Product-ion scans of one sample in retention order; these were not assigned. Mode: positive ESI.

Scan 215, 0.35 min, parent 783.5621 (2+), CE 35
173.4646	100
173.4549	42
1522.0504	18
455.6265	12
1407.7532	12
511.4873	11
586.2830	10
179.0803	10
779.2735	10
619.1589	10
425.2033	10
637.7471	9
418.4188	9
233.0106	8

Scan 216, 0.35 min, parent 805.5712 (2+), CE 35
173.4626	100
805.5778	14
592.3623	14
834.7524	12
737.6316	12
519.6483	10
1588.9583	10
504.6664	10
651.7576	10
208.1122	10
361.7096	9
218.4756	9
238.7277	9
432.4558	9

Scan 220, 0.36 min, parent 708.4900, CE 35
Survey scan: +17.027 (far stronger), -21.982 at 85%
708.4977	100
383.1439	82
439.2057	78
495.2694	78
663.4587	66
607.3953	48
551.3337	45
327.0802	36
89.0600	31
277.2183	27
133.0869	21
102.8745	19
603.2561	19
633.3538	18

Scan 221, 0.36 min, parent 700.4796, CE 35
133.0866	100
89.0600	93
328.1320	41
177.1130	40
325.3662	39
201.1362	38
85.1016	37
563.1400	36
536.8487	36
353.3484	35
453.8869	34

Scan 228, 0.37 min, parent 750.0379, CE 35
431.8650	100
235.9355	92
157.9531	92
545.9391	92
142.9394	83
115.0310	75
164.9205	75
142.9673	72
113.8493	63
112.1320	59
89.0594	55
99.1160	49
98.9850	45
92.9648	43

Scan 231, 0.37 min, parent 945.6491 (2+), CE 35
173.4616	100
1388.5552	15
653.9296	14
1778.1506	14
1844.3464	12
617.9868	12
988.4155	12
285.9095	11
1083.1737	10
534.0491	10
163.0217	10
188.2282	9
156.4417	9
174.2200	9

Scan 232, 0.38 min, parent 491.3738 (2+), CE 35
173.4646	100
173.4562	66
288.9224	55
493.3140	48
220.9342	35
173.4502	32
356.8498	31
173.4708	30
424.8380	22
378.0789	18
884.4224	18
432.3820	16
255.5449	16
301.2704	15

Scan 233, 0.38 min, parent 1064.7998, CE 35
428.4531	100
326.2097	94
324.8332	89
321.2653	87
174.9722	84
466.2021	84
180.2312	81
182.0214	80
125.0514	64
119.1260	56

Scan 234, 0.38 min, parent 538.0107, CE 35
89.0596	100
133.0854	87
246.7361	46
73.0283	46
235.0574	40
189.0770	40
454.1053	39
150.8512	37
212.2000	36

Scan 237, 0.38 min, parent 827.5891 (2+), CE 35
173.4569	100
173.4663	62
425.7941	20
1433.3540	20
789.8637	20
441.0657	19
495.6309	19
498.0256	18
1099.1763	18
387.9110	18
1053.7615	17
262.2823	16
139.8254	15
220.5392	15

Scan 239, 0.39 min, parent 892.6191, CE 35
444.3163	100
273.1110	100
133.0855	94
241.2158	87
349.3777	87
132.1391	70
154.9635	68

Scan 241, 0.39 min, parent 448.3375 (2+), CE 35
173.4605	100
147.3536	26
147.3642	24
133.0857	21
147.3447	18
641.5888	15
456.9795	14
518.8771	13
147.3746	13
180.8164	13
221.1152	13
402.7256	13
168.5794	12
156.8638	11

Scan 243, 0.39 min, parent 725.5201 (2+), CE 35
173.4560	100
173.4658	90
133.0856	83
177.1117	26
453.2812	19
212.0765	16
499.1789	15
202.2506	15
273.6767	15
158.2724	14
179.8760	13
125.5046	12
125.4177	12
139.1890	12

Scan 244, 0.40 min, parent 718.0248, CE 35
89.0600	100
133.0863	66
177.1125	34
493.8213	24
182.1255	21
336.0271	20
109.1213	20
435.4685	19
86.1107	19
463.6977	19

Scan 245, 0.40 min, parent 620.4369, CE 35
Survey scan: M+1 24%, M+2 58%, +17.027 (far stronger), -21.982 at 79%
620.4396	100
603.4098	37
277.2159	33
133.0859	26
89.0596	25
233.1893	22
491.2836	13
352.9078	12
612.8657	12
156.0172	11
346.8586	11
120.8724	10
326.0227	10
93.0587	10

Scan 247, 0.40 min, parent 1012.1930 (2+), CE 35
173.4598	100
1838.0098	19
781.5378	17
871.1126	16
1062.4014	16
280.7551	15
964.0835	15
208.0255	15
512.3461	14

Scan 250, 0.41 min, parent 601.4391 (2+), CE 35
173.4608	100
133.0857	32
177.1116	17
134.0889	14
603.4050	12
797.8074	12
499.8204	11
479.1880	11
356.1671	10
707.4377	10
756.3855	10
314.3127	10
416.2581	10
133.6893	9

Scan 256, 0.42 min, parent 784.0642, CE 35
737.8255	100
372.2532	90
278.2982	89
228.2889	84
453.2650	84
244.9738	80
89.0594	62
110.0277	58
107.1472	58
96.0589	45

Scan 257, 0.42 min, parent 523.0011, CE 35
89.0594	100
478.5009	83
133.0856	78
215.8934	77

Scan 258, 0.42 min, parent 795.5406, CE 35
491.9446	100
227.2007	97
785.2609	95
383.8123	88
265.2906	85
89.0593	70
87.9734	39

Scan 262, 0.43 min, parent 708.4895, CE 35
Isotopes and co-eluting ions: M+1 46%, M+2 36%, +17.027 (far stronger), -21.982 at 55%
708.4985	100
495.2698	52
663.4597	37
133.0866	32
89.0600	30
607.3962	28
439.2061	24
551.3333	22
383.1441	20
277.2175	19
691.4671	18
83.0158	13
386.2346	13
223.7468	12

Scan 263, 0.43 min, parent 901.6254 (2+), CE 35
173.4565	100
173.4661	72
1361.5227	15
179.1981	14
145.7277	13
375.8020	13
432.9425	12
215.9666	12
198.0842	11
179.3266	11
148.9642	10
160.2438	10
166.2129	10

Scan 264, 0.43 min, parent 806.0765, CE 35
133.0855	100
89.0595	87
438.5334	60
283.1052	56
177.1119	53
237.8071	50
221.1556	49
245.7265	47
124.0608	39
107.1076	36
87.0436	32
99.0944	29
91.1089	27
90.1041	25

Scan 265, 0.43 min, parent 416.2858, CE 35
348.3859	100
271.0338	88
255.9483	87
142.1343	81
203.2052	80

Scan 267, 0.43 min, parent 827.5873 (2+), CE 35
173.4582	100
173.4677	22
1490.7361	10
884.4751	10
1181.2214	9
881.3395	8
979.4340	8
330.0156	8
201.4840	8
230.0024	7
344.2611	7
222.6748	7
172.4301	7
267.5775	7

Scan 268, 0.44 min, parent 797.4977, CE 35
240.8958	100
89.0594	82
434.4448	81
642.9668	79
723.7462	77
144.9173	77
175.7885	69
142.8871	66
139.1647	63
93.1313	53

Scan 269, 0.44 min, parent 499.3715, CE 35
133.0857	100
89.0597	98
294.8779	70
430.7903	67
379.2729	67
473.7787	60
116.0105	58
107.9131	55
164.9202	55
129.0613	54
120.1220	52

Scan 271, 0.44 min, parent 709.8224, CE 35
89.0602	100
133.0865	72
496.2730	60
664.4588	51
143.1397	40
534.9338	39
701.5180	37
619.2747	37
177.1129	36
404.3385	36
451.2815	35
176.2088	34
484.4130	33
208.9689	33

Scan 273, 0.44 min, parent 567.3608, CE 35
89.0595	100
133.0855	99
199.0936	84
461.8683	77

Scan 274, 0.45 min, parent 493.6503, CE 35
89.0596	100
402.8894	91
93.8917	80
374.4185	78
165.1117	76
327.8887	75
82.9158	72
416.1955	71
177.1107	71
327.7258	71
77.0590	69

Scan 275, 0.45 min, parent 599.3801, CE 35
89.0596	100
133.0856	71
87.0440	59
169.0353	40
512.0737	39
127.1298	38
544.5095	35

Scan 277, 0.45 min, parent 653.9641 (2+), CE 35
173.4627	100
147.3634	42
147.3522	41
147.3427	22
147.3731	21
453.0127	18
258.1076	17
510.5479	16
307.5347	15
158.8376	14
147.3335	14
264.3099	14
263.1736	14
192.2812	14

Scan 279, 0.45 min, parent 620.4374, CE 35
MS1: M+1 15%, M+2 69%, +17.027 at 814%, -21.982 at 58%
620.4398	100
133.0856	37
89.0594	37
277.2158	34
603.4097	18
233.1893	15
236.0294	15
186.0878	13
121.0646	12
178.0212	12
165.0909	11
188.8898	11
341.0635	11
141.0652	11

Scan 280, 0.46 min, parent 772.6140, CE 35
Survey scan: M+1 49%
89.0594	100
321.7949	85
133.0857	80
493.3661	74
467.9427	73
750.3375	72
239.8230	71
545.2857	66
389.4024	65
265.1645	65
318.2748	60
196.7809	54
190.8516	54
142.8479	48

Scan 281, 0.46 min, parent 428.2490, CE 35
412.4712	100
103.0385	86
141.0057	85
129.0228	83
176.1368	78
264.9355	76

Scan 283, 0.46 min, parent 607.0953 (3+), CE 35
173.4572	100
147.3530	73
147.3635	64
173.4667	48
177.1117	38
147.3730	31
147.3452	26
448.3227	25
1188.0951	24
870.8376	24
263.6318	23
1727.2651	23
254.7829	22
159.4830	22

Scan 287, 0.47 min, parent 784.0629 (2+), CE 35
173.4579	100
173.4669	25
567.7527	12
962.3278	12
994.3287	12
459.8682	12
419.0358	11
768.2499	11
364.3199	10
190.4244	10
453.9962	10
362.4308	10
133.0858	10
210.3542	10

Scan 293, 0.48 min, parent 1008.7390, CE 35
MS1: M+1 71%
831.3126	100
230.8566	85
476.8645	83
330.9047	83
178.0856	68
133.0854	63
136.0180	58
106.9400	56
125.1060	53
118.0178	52
113.1358	47

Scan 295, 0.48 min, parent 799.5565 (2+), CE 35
173.4579	100
147.3605	44
147.3512	30
147.3713	25
147.3412	24
173.4668	23
1426.9897	21
1298.3074	20
1589.2604	19
563.7468	18
417.0933	17
310.4487	17
147.3233	17
147.3329	16

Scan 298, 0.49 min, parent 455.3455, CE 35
89.0596	100
133.0856	84
108.8782	68
77.9672	67
113.9794	64
95.9151	58
119.0862	57
91.0000	57
389.1965	54
140.8919	53
124.9770	51

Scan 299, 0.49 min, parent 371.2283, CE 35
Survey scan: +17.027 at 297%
111.0439	100
101.0597	86
129.0544	84
236.2942	57
122.0836	54
225.2680	53
312.8378	53
99.9943	49

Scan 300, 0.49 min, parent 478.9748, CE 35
89.0595	100
311.2938	66
89.0330	61
249.9654	59
89.9309	54
106.9541	49
209.9856	49

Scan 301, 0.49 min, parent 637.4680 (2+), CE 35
173.4578	100
147.3559	62
147.3665	29
147.3768	27
147.3467	25
133.0858	25
173.4670	23
147.3371	21
738.3124	20
718.1519	19
256.5751	19
580.3507	19
213.2490	18
1068.2886	18

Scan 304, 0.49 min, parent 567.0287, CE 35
89.0594	100
430.7932	95
177.1115	53
294.8774	50
164.9203	50
220.8140	47
510.0752	45
212.9135	45
402.4678	44
183.1488	43
244.2505	42
108.0099	40
76.9841	40

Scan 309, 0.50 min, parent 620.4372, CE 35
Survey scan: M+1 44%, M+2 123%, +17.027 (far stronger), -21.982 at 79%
620.4409	100
89.0595	38
603.4109	36
233.1891	25
133.0858	23
277.2169	20
491.2867	16
87.0440	16
393.1949	15
177.9657	14
174.9370	12
91.8684	12

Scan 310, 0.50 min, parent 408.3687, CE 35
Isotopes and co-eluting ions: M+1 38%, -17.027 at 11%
195.1226	100
89.0594	76
133.0858	57
242.2190	37
192.0951	36
196.1262	36
80.9477	34
332.7743	34
76.0079	33
92.9755	31

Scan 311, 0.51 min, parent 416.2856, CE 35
173.4627	100
145.3992	7
193.9799	7
139.0660	7
218.0300	7
162.5665	6
103.8304	6
141.6371	6
74.8693	6
98.6600	6
115.5058	6
69.6498	5

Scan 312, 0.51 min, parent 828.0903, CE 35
552.8734	100
805.8331	81
409.0763	79
361.7220	78
673.2352	75
402.4693	73
176.1428	68
135.1744	58
103.0376	56
128.1353	55
119.1106	53
123.1120	51
89.0595	43
99.0921	42

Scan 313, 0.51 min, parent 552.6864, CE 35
89.0594	100
133.0855	33
124.9145	32
388.9626	30
268.7920	30
139.0899	29
265.8590	28
85.1011	26
112.8642	26

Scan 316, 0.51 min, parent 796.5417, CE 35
796.5463	100
227.1999	40
530.7498	37
590.7111	29
633.9188	27
168.8184	22
134.9108	20
120.8675	20
100.1255	18
98.0536	15

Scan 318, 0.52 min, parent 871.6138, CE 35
792.5844	100
171.8999	87
136.9649	72
211.7591	72
132.8616	67
142.8485	62
113.9080	56
127.9363	54
122.1567	52

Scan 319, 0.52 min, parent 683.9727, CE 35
133.0859	100
89.0595	86
90.0969	59
217.8027	58
86.9859	55

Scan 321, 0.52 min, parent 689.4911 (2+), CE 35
173.4584	100
133.0857	49
249.4164	17
177.1116	17
398.1101	16
221.1386	15
283.1743	15
288.9223	15
402.4828	13
221.6402	13
127.2784	13
152.6201	13
169.5073	12
134.0895	12

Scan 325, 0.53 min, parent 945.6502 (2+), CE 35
173.4581	100
1565.3358	19
400.0334	18
1185.2480	17
307.8420	17
1519.2501	16
202.5851	16
329.9808	16
214.9969	16
268.8820	15
201.9395	15
228.4574	15
332.2338	14
297.2570	14

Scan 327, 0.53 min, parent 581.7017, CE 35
89.0596	100
153.9569	71
219.0406	68

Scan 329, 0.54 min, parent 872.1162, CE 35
531.0891	100
505.6114	89
261.3018	77
341.9952	76
261.2837	74
441.4211	74
189.8930	70
130.9545	70
149.1274	59
151.0683	58
106.1129	56
98.0572	39

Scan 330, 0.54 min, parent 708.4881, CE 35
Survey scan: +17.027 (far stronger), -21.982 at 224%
708.4977	100
495.2693	88
663.4573	60
607.3942	47
439.2058	33
551.3314	29
89.0600	24
383.1423	21
277.2190	19
133.0862	19
116.0968	17
513.0521	15
283.8336	15
83.8881	15

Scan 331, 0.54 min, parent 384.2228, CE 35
117.0906	100
89.0596	54
367.2693	47
175.1326	39
209.8729	33
286.0917	30
103.0391	29
128.8636	29
179.0920	29
143.0042	29
344.9895	27
118.0198	26

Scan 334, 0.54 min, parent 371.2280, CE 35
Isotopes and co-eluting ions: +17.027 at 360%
129.0543	100
101.0594	70
71.0853	52
288.0420	52

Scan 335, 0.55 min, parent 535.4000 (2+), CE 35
173.4642	100
133.0856	63
173.4548	37
177.1118	28
986.2846	12
298.0869	11
816.6599	11
354.8510	11
221.1378	11
238.9310	10
421.2545	10
194.7100	10
158.1864	10
328.2813	10

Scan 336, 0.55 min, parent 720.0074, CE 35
133.0867	100
89.0598	82
551.4385	49
421.0769	45
89.9815	43
381.2215	41
484.0665	40
715.9319	39
365.9272	38
96.9236	37
409.7932	37
263.7266	36
148.0372	35

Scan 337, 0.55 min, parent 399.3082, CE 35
399.3077	100
300.8348	62
318.8458	31
101.0595	23
309.1292	21
296.2954	21
248.0808	19
125.1366	19
127.0969	18
327.0868	17

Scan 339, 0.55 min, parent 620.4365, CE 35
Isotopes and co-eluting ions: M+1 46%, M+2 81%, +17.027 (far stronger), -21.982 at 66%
620.4413	100
89.0595	47
603.4095	43
133.0857	42
121.0648	28
147.0803	22
89.0666	21
233.1898	19
165.0904	19
368.8295	17
223.7877	17
129.9666	17
402.4600	16
104.0603	15

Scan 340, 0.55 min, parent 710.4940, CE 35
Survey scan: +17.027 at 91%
89.0602	100
133.0863	69
87.0444	66
641.7704	39
123.8776	38
144.0251	33

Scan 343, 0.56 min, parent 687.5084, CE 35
89.0595	100
177.1113	62
133.0855	59
149.1053	50
390.1840	44

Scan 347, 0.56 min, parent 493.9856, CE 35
89.0594	100
133.0855	96
460.9496	37
123.0513	36
151.0670	34
139.0050	31

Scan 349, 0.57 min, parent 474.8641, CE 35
153.1097	100
363.1741	99
111.8700	98
318.0751	98
87.0439	93
156.1918	88
85.9432	87
182.9917	86
405.9063	84

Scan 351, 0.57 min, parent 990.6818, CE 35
416.5107	100
694.6736	99
779.6547	97
593.7587	91
188.1411	85
563.4893	85
207.0938	71
133.0854	63
128.8441	63
122.8432	62
121.8890	46

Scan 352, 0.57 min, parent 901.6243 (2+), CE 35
173.4581	100
173.4678	23
462.3123	10
569.8519	9
730.5527	9
1018.3187	8
282.7524	8
678.0067	8
1296.1110	8
235.6530	7
268.3803	7
196.2258	7
262.9442	7
170.3827	6

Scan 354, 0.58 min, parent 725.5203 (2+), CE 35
173.4653	100
173.4557	89
133.0857	33
489.8943	19
314.7980	18
374.8499	17
359.5415	17
344.4636	17
342.3524	17
279.0381	16
179.6074	16
191.0372	16
165.8210	14

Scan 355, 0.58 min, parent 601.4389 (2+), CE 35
173.4623	100
147.3587	55
133.0855	49
147.3492	31
585.4480	24
147.3701	21
593.9282	18
449.9919	17
556.7177	17
417.2583	16
147.3782	16
1131.8477	16
271.2816	16
750.5828	15

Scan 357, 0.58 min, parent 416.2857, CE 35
89.0596	100
374.3956	50
334.1667	49
126.9824	44
287.0091	44
349.2521	43

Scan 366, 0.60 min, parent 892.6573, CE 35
892.6453	100
133.0858	88
770.3624	82
586.7411	75
300.8988	74
364.2725	71
493.8222	71
447.6737	71
558.9440	70
844.5428	67
641.2974	67
862.7094	67
498.4243	65
227.1695	63

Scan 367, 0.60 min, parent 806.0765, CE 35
89.0595	100
133.0855	90
241.3005	74
641.7833	70
530.5423	64
360.2141	63
311.8095	54
353.0887	54
136.0722	52
141.0590	38
87.0437	36
119.8678	35
113.0758	32

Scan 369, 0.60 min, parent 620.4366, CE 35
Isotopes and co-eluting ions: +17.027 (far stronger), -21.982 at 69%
620.4397	100
603.4080	63
89.0594	49
277.2149	44
233.1895	29
578.7186	27
393.3608	24
133.0854	24
122.0248	24
452.9081	23
224.9393	22
78.9506	21
141.1329	20

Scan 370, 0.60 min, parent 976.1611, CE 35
654.1221	100
179.9198	91
254.3011	91
511.7935	87
505.5250	81
375.4160	80
124.1046	61

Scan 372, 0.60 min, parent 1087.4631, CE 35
619.5153	100
862.4498	96
236.1824	90
530.8290	88
132.8536	62
127.9377	61

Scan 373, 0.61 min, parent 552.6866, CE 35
89.0595	100
525.0457	58
237.8779	53
134.0189	53
429.3420	49
76.8724	48
89.9144	48
104.0995	44

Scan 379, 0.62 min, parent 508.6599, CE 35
89.0594	100
221.1380	48
289.2027	43
191.0339	42
213.1434	41
133.0855	38

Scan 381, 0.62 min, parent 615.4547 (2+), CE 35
173.4621	100
133.0858	21
748.1962	14
592.8107	13
463.6470	12
525.1324	12
650.1516	12
925.9630	11
270.6524	11
259.1677	11
209.9723	10
236.8164	10
182.7349	10
326.4873	10

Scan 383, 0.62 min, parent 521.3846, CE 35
89.0595	100
133.0859	80
105.0611	68
288.0704	60
270.7276	53
114.0862	52

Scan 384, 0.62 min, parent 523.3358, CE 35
133.0857	100
202.7873	69
89.0595	64
448.0331	60
324.3029	57
290.7811	55
221.0289	53
475.6746	53
314.8107	52
196.0483	50
130.8662	47

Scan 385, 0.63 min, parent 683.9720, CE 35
89.0595	100
429.0923	74
133.0858	61
483.5728	54
359.0284	53
317.9745	52
240.9767	51
674.5506	50
102.8985	50
159.1610	50
425.6981	49
261.7099	48
224.1109	45

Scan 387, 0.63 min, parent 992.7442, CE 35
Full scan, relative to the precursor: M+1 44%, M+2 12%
497.4470	100
406.3103	83
217.2191	77
254.0583	76
195.9194	71
230.8640	71
176.8315	60
173.8651	58
131.8286	56
113.9317	54
138.0117	50
125.8774	50

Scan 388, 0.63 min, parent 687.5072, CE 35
89.0596	100
133.0857	95
342.0099	44
198.0081	40
104.1292	40
177.1121	39
202.9864	39
120.8995	37

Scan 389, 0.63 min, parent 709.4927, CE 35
89.0601	100
664.4629	63
608.3990	34
495.2677	33
496.2702	33
152.0555	29
301.0586	28
244.2392	27
133.0865	27
123.8866	27
254.3023	26
125.0091	25
221.7517	25

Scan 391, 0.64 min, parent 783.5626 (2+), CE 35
173.4606	100
147.3633	40
147.3526	36
1522.0632	17
870.9484	15
147.3441	15
327.7529	15
614.3033	14
224.6532	14
352.7583	14
147.3741	13
146.0928	13
477.5198	12
269.7317	12

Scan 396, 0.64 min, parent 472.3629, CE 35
89.0596	100
87.0440	67
147.0235	59
347.0870	58
400.2829	58
275.2443	57
133.0853	56
136.1097	54

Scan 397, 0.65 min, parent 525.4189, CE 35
89.0595	100
133.0857	84
94.8718	54
75.0658	50
85.8918	48

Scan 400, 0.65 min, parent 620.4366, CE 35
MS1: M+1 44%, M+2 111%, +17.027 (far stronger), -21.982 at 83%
620.4413	100
133.0857	64
89.0595	61
603.4092	55
277.2162	31
585.7954	26
200.7793	25

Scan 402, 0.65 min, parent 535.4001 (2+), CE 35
173.4566	100
173.4661	72
133.0856	27
537.3399	19
221.1383	14
177.1118	13
134.0890	13
570.0959	11
209.6852	10
178.6289	10
385.1233	9
499.9634	9
199.1250	8
104.5152	7

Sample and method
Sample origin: Homo sapiens
Instrument: Obitrap ID-X Tribrid
Method: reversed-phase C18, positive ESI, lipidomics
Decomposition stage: Fresh
Material: tibial bone
Clinical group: deceased body donor
Time: 2-10 days (fresh, pre-placement)
Data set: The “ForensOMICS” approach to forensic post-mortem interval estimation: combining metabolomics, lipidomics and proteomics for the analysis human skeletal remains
